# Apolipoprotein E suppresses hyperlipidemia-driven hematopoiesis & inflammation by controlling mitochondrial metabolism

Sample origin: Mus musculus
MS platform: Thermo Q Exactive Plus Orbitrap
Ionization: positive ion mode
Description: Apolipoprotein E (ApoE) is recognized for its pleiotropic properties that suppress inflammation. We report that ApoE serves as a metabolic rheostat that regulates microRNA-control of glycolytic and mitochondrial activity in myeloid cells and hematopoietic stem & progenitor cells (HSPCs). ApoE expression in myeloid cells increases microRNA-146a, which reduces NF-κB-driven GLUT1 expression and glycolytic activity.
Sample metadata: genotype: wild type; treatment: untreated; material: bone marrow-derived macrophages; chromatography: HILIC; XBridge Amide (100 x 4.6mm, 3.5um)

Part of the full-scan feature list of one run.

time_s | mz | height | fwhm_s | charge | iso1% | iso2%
275 | 292.175 | 7.6e4 | 39 | - | - | -
275 | 293.105 | 7.5e4 | 13 | - | - | -
275 | 210.134 | 6.9e4 | 27 | - | - | -
277 | 246.170 | 8.5e5 | 41 | - | - | -
277 | 215.128 | 6.7e5 | 37 | 1 | 11 | -
277 | 232.154 | 6.5e5 | 35 | - | - | -
277 | 224.892 | 5.8e5 | 53 | - | - | -
277 | 262.165 | 5.5e5 | 44 | - | - | -
277 | 218.138 | 5.3e5 | 24 | - | - | -
277 | 201.112 | 5.0e5 | 24 | - | - | -
277 | 260.185 | 4.5e5 | 46 | - | - | -
277 | 393.285 | 4.5e5 | 49 | - | - | -
277 | 230.175 | 3.7e5 | 42 | - | - | -
277 | 337.142 | 3.4e5 | 47 | - | - | -
277 | 310.131 | 3.3e5 | 42 | - | - | -
277 | 325.843 | 3.1e5 | 49 | - | - | -
277 | 211.133 | 2.9e5 | 41 | - | - | -
277 | 175.108 | 2.5e5 | 42 | - | - | -
277 | 239.068 | 2.4e5 | 29 | - | - | -
277 | 405.210 | 2.0e5 | 117 | - | - | -
277 | 316.211 | 1.9e5 | 49 | - | - | -
277 | 106.086 | 1.8e5 | 47 | - | - | -
277 | 410.821 | 1.7e5 | 46 | - | - | -
277 | 304.175 | 1.6e5 | 47 | - | - | -
277 | 245.174 | 1.6e5 | 42 | - | - | -
277 | 290.160 | 1.5e5 | 44 | - | - | -
277 | 293.896 | 1.4e5 | 49 | - | - | -
277 | 276.180 | 1.4e5 | 42 | - | - | -
277 | 283.130 | 1.4e5 | 46 | - | - | -
277 | 162.009 | 1.3e5 | 39 | - | - | -
277 | 234.133 | 1.3e5 | 34 | - | - | -
277 | 241.143 | 1.2e5 | 41 | - | - | -
277 | 394.847 | 1.1e5 | 46 | - | - | -
277 | 308.116 | 1.1e5 | 47 | - | - | -
277 | 271.154 | 1.1e5 | 37 | - | - | -
277 | 131.081 | 1.1e5 | 52 | - | - | -
277 | 193.122 | 9.5e4 | 34 | - | - | -
277 | 151.111 | 9.2e4 | 20 | - | - | -
277 | 304.211 | 9.0e4 | 42 | - | - | -
277 | 188.092 | 7.9e4 | 25 | - | - | -
277 | 211.012 | 7.8e4 | 52 | - | - | -
277 | 338.341 | 7.3e4 | 18 | - | - | -
277 | 332.206 | 6.9e4 | 39 | - | - | -
277 | 186.112 | 6.9e4 | 25 | - | - | -
277 | 271.190 | 6.9e4 | 30 | - | - | -
277 | 175.096 | 6.8e4 | 25 | - | - | -
277 | 197.094 | 6.2e4 | 17 | - | - | -
277 | 302.159 | 5.9e4 | 20 | - | - | -
279 | 186.058 | 1.3e6 | 42 | 1 | 7 | -
279 | 267.145 | 7.2e5 | 32 | 1 | 14 | -
279 | 229.143 | 5.7e5 | 39 | - | - | -
279 | 274.201 | 4.8e5 | 44 | 1 | 16 | -
279 | 253.083 | 3.6e5 | 47 | - | - | -
279 | 274.165 | 2.7e5 | 42 | - | - | -
279 | 266.105 | 2.7e5 | 44 | - | - | -
279 | 222.149 | 2.5e5 | 49 | - | - | -
279 | 111.055 | 2.5e5 | 32 | - | - | -
279 | 288.180 | 2.3e5 | 46 | - | - | -
279 | 255.159 | 2.1e5 | 41 | - | - | -
279 | 150.112 | 2.0e5 | 46 | - | - | -
279 | 189.057 | 1.9e5 | 25 | - | - | -
279 | 259.165 | 1.9e5 | 27 | - | - | -
279 | 213.148 | 1.7e5 | 30 | - | - | -
279 | 248.149 | 1.7e5 | 34 | - | - | -
279 | 223.094 | 1.6e5 | 32 | - | - | -
279 | 312.155 | 1.4e5 | 51 | - | - | -
279 | 183.101 | 1.3e5 | 24 | - | - | -
279 | 218.175 | 1.2e5 | 37 | - | - | -
279 | 194.118 | 1.2e5 | 52 | - | - | -
279 | 158.081 | 1.2e5 | 37 | - | - | -
279 | 151.102 | 1.1e5 | 32 | - | - | -
279 | 239.164 | 1.1e5 | 39 | - | - | -
279 | 255.195 | 1.1e5 | 47 | - | - | -
279 | 230.139 | 1.1e5 | 41 | - | - | -
279 | 113.071 | 1.1e5 | 41 | - | - | -
279 | 192.944 | 1.0e5 | 49 | - | - | -
279 | 280.175 | 9.8e4 | 36 | - | - | -
279 | 172.133 | 9.2e4 | 44 | - | - | -
279 | 257.138 | 8.9e4 | 39 | - | - | -
279 | 242.864 | 8.3e4 | 41 | - | - | -
279 | 281.079 | 8.1e4 | 75 | - | - | -
279 | 137.096 | 8.1e4 | 24 | - | - | -
279 | 304.061 | 7.9e4 | 22 | - | - | -
279 | 255.120 | 7.8e4 | 29 | - | - | -
279 | 80.049 | 6.6e4 | 87 | - | - | -
280 | 244.191 | 1.2e6 | 41 | - | - | -
280 | 123.941 | 1.0e6 | 58 | - | - | -
280 | 116.071 | 8.0e5 | 116 | - | - | -
280 | 243.134 | 3.2e5 | 32 | - | - | -
280 | 148.993 | 2.6e5 | 52 | - | - | -
280 | 155.070 | 2.3e5 | 32 | - | - | -
280 | 100.076 | 1.9e5 | 61 | - | - | -
280 | 260.149 | 1.9e5 | 37 | - | - | -
280 | 228.196 | 1.7e5 | 42 | - | - | -
280 | 276.144 | 1.6e5 | 42 | - | - | -
280 | 364.142 | 1.3e5 | 32 | - | - | -
280 | 342.212 | 1.2e5 | 46 | - | - | -
280 | 209.103 | 1.0e5 | 35 | - | - | -
280 | 275.095 | 9.6e4 | 29 | - | - | -
280 | 272.170 | 9.5e4 | 31 | - | - | -
